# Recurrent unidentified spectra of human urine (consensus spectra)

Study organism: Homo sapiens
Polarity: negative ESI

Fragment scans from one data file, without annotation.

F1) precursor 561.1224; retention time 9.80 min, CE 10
<mz_values>246.0072 247.0107 561.1231</mz_values>
<intensity_values>100 6 4</intensity_values>

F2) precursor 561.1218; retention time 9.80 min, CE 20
<mz_values>246.0067 247.0102</mz_values>
<intensity_values>100 6</intensity_values>

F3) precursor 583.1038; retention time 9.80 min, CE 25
<mz_values>166.0495 246.0066 247.0101 314.1057 315.1090</mz_values>
<intensity_values>5 100 6 70 7</intensity_values>

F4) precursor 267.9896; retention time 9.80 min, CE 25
<mz_values>79.9566 164.0346 165.0420 200.8803 204.0273 220.9777 221.8419 221.9856 222.9886 223.9857 267.9894</mz_values>
<intensity_values>60 100 15 2 11 2 4 6 7 10 14</intensity_values>

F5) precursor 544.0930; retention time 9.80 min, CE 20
<mz_values>206.9957 314.1058 315.1091</mz_values>
<intensity_values>2 100 11</intensity_values>

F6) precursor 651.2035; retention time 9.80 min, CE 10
<mz_values>206.9959 246.0067 314.1062 315.1097 335.9032 651.2025</mz_values>
<intensity_values>1 1 30 2 1 100</intensity_values>

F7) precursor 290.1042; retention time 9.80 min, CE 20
<mz_values>137.0244 161.0642 210.0231 290.1063</mz_values>
<intensity_values>100 2 10 30</intensity_values>

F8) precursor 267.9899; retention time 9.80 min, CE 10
<mz_values>79.9568 164.0349 165.0376 200.8804 204.0274 210.0767 220.9778 221.8422 221.9855 222.9889 223.9860 224.9853 265.9756 267.9896</mz_values>
<intensity_values>3 13 1 1 4 1 1 2 1 2 6 1 2 100</intensity_values>

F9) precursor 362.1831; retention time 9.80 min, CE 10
<mz_values>362.1560 362.1819</mz_values>
<intensity_values>9 100</intensity_values>

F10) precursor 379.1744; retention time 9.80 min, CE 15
<mz_values>113.0242 174.9561 175.0247 193.0354 203.1290 242.9436 243.0125 311.0775 315.1750 379.1735</mz_values>
<intensity_values>5 2 8 1 1 1 1 1 9 100</intensity_values>

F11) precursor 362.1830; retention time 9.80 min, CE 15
<mz_values>113.0242 362.1821</mz_values>
<intensity_values>1 100</intensity_values>

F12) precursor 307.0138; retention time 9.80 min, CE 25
<mz_values>144.9454 187.0070 226.9796 227.0562 307.0131</mz_values>
<intensity_values>4 2 2 100 7</intensity_values>

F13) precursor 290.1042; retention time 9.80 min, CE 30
<mz_values>79.9573 93.0345 124.0073 137.0244 194.9996 210.0231 210.0854 290.1070</mz_values>
<intensity_values>3 18 4 100 7 7 5 21</intensity_values>

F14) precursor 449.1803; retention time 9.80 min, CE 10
<mz_values>113.0238 174.9556 175.0245 266.9203 380.9752 403.1971 404.0596 406.1738 449.1785</mz_values>
<intensity_values>1 1 2 2 1 1 1 2 100</intensity_values>

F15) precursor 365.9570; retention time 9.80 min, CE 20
<mz_values>96.9591 113.0235 166.0501 174.9552 246.0072 247.0107</mz_values>
<intensity_values>6 2 4 2 100 7</intensity_values>

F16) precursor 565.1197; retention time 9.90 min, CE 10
<mz_values>187.0067 370.0784 565.1177</mz_values>
<intensity_values>1 1 100</intensity_values>

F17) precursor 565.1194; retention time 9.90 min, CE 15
<mz_values>187.0070 389.0667 519.0926 565.1179</mz_values>
<intensity_values>7 2 2 100</intensity_values>

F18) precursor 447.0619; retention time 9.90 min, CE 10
<mz_values>113.0242 175.0247 193.0352 242.9435 310.9312 356.9065 367.1039 447.0607</mz_values>
<intensity_values>1 2 1 1 1 1 1 100</intensity_values>

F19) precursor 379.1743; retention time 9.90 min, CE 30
<mz_values>85.0294 113.0243 145.0981 174.9560 203.1287 227.1402 239.1402 269.1873 270.1950 315.1750 331.1917 364.1499 379.1746</mz_values>
<intensity_values>3 10 8 7 2 7 6 13 3 100 4 9 18</intensity_values>

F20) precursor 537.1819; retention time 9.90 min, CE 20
<mz_values>113.0239 174.9557 187.0068 245.9748 313.9632 326.9647 423.0612 469.0680 537.1804</mz_values>
<intensity_values>1 1 1 1 3 1 1 1 100</intensity_values>

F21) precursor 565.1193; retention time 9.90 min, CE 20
<mz_values>113.0240 175.0242 187.0070 304.9141 389.0893 391.0650 519.0923 565.1177</mz_values>
<intensity_values>1 1 19 1 7 1 1 100</intensity_values>

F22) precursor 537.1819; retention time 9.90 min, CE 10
<mz_values>187.0068 313.9632 469.0691 491.0488 537.1805</mz_values>
<intensity_values>1 3 1 2 100</intensity_values>

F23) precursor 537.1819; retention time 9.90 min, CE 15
<mz_values>174.9555 187.0066 313.9629 326.9644 469.0670 491.0488 537.1804</mz_values>
<intensity_values>1 1 3 1 1 1 100</intensity_values>

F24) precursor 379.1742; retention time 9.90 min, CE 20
<mz_values>85.0294 113.0243 162.0231 174.9560 175.0247 193.0353 203.1288 227.1402 242.9438 269.1873 270.1952 315.1750 331.1918 349.2020 364.1499 379.1737</mz_values>
<intensity_values>1 9 1 5 5 2 2 1 1 2 2 46 2 1 2 100</intensity_values>

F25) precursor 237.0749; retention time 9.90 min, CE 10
<mz_values>179.0348 193.0859 219.0640 222.0535 237.0751</mz_values>
<intensity_values>1 1 20 1 100</intensity_values>

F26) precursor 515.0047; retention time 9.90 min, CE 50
<mz_values>124.0389 166.0496 167.0529 246.0067</mz_values>
<intensity_values>3 100 6 9</intensity_values>

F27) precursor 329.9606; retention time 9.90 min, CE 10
<mz_values>246.0078 261.0876 261.8508 262.0333 263.1036 265.9981 267.0011 283.0700 283.9418 293.9146 329.9601</mz_values>
<intensity_values>1 1 1 1 2 10 1 2 1 1 100</intensity_values>

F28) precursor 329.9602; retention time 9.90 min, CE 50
<mz_values>74.0238 79.9564 80.9643 94.0289 122.0238 123.0078 136.0395 136.9218 145.0610 149.0110 164.0344 164.9167 165.0377 166.0501 179.9973 205.9764 222.0078 223.0113 250.0029</mz_values>
<intensity_values>2 33 2 3 14 5 6 30 2 19 100 21 6 2 2 5 40 2 3</intensity_values>

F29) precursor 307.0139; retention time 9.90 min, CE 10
<mz_values>187.0072 216.9305 226.9795 227.0563 260.9320 307.0134</mz_values>
<intensity_values>1 3 1 9 1 100</intensity_values>

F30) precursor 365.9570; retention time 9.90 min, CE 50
<mz_values>79.9562 96.9590 124.0393 164.0344 166.0500 167.0534</mz_values>
<intensity_values>3 5 10 2 100 7</intensity_values>

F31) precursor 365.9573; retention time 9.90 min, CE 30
<mz_values>96.9591 113.0234 145.9298 162.8382 164.0344 164.8351 166.0500 167.0535 246.0071 247.0106</mz_values>
<intensity_values>8 3 3 3 4 3 63 4 100 7</intensity_values>

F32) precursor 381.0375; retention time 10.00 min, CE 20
<mz_values>96.9592 113.0236 126.9040 175.0239 205.0499 212.9857 261.0879 300.0391 301.0799 319.0365 363.0265 364.0299 381.0370</mz_values>
<intensity_values>4 2 1 1 2 4 1 1 1 1 19 2 100</intensity_values>

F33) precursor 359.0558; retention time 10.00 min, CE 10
<mz_values>342.0289 359.0555</mz_values>
<intensity_values>1 100</intensity_values>

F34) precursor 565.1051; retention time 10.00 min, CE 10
<mz_values>444.0841 565.1046</mz_values>
<intensity_values>2 100</intensity_values>

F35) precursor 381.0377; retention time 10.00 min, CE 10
<mz_values>96.9595 300.0394 363.0271 381.0373</mz_values>
<intensity_values>1 1 1 100</intensity_values>

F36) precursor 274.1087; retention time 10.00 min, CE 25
<mz_values>121.0289 122.0323 187.1083 197.0927 233.0962 241.1191</mz_values>
<intensity_values>100 6 2 2 7 4</intensity_values>

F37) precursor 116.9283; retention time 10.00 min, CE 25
<mz_values>59.0135 71.0499 73.0292 74.0245 99.9255 116.9282</mz_values>
<intensity_values>1 1 6 1 32 100</intensity_values>

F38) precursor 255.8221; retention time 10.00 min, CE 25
<mz_values>219.8451 220.8447</mz_values>
<intensity_values>100 6</intensity_values>

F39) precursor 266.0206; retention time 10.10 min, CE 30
<mz_values>88.9337 93.0342 98.0246 148.0400 149.0480 164.0714 186.0560 208.0614 219.8453</mz_values>
<intensity_values>3 2 3 3 4 68 5 100 6</intensity_values>

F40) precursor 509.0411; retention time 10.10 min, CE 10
<mz_values>372.9022 509.0398</mz_values>
<intensity_values>1 100</intensity_values>

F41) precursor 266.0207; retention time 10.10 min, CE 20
<mz_values>164.0714 208.0614 219.8454 266.0195</mz_values>
<intensity_values>9 100 3 4</intensity_values>

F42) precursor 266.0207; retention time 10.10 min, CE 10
<mz_values>208.0615 219.8455 249.9930 266.0205</mz_values>
<intensity_values>54 3 1 100</intensity_values>

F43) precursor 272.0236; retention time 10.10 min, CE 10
<mz_values>192.0663 228.0326 229.1190 272.0233</mz_values>
<intensity_values>1 4 1 100</intensity_values>

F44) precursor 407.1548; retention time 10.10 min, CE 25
<mz_values>185.0432 339.1663</mz_values>
<intensity_values>2 100</intensity_values>

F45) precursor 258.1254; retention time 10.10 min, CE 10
<mz_values>241.0983 258.1249</mz_values>
<intensity_values>1 100</intensity_values>

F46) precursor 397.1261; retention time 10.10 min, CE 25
<mz_values>113.0243 187.0070 221.0819 339.1662 397.1254</mz_values>
<intensity_values>4 3 3 100 15</intensity_values>

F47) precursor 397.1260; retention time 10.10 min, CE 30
<mz_values>59.0137 101.0243 113.0243 187.0070 221.0819 339.1662</mz_values>
<intensity_values>3 6 3 2 3 100</intensity_values>

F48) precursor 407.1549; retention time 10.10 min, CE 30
<mz_values>59.0137 101.0243 185.0432 339.1663</mz_values>
<intensity_values>3 7 2 100</intensity_values>

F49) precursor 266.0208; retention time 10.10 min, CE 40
<mz_values>79.9570 88.9338 93.0344 98.0246 120.0216 120.0452 137.0063 146.0246 148.0404 149.0482 162.0561 164.0716 175.0274 186.0560 208.0615 219.8455 234.0089</mz_values>
<intensity_values>4 5 16 13 11 4 6 7 24 19 7 100 4 22 38 6 2</intensity_values>

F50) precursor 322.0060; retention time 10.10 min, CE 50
<mz_values>79.9566 139.9930 140.9966 155.0164 156.0201 166.0087</mz_values>
<intensity_values>4 100 5 41 2 4</intensity_values>

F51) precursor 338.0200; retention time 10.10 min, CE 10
<mz_values>292.0139 293.0173 338.0194</mz_values>
<intensity_values>38 3 100</intensity_values>
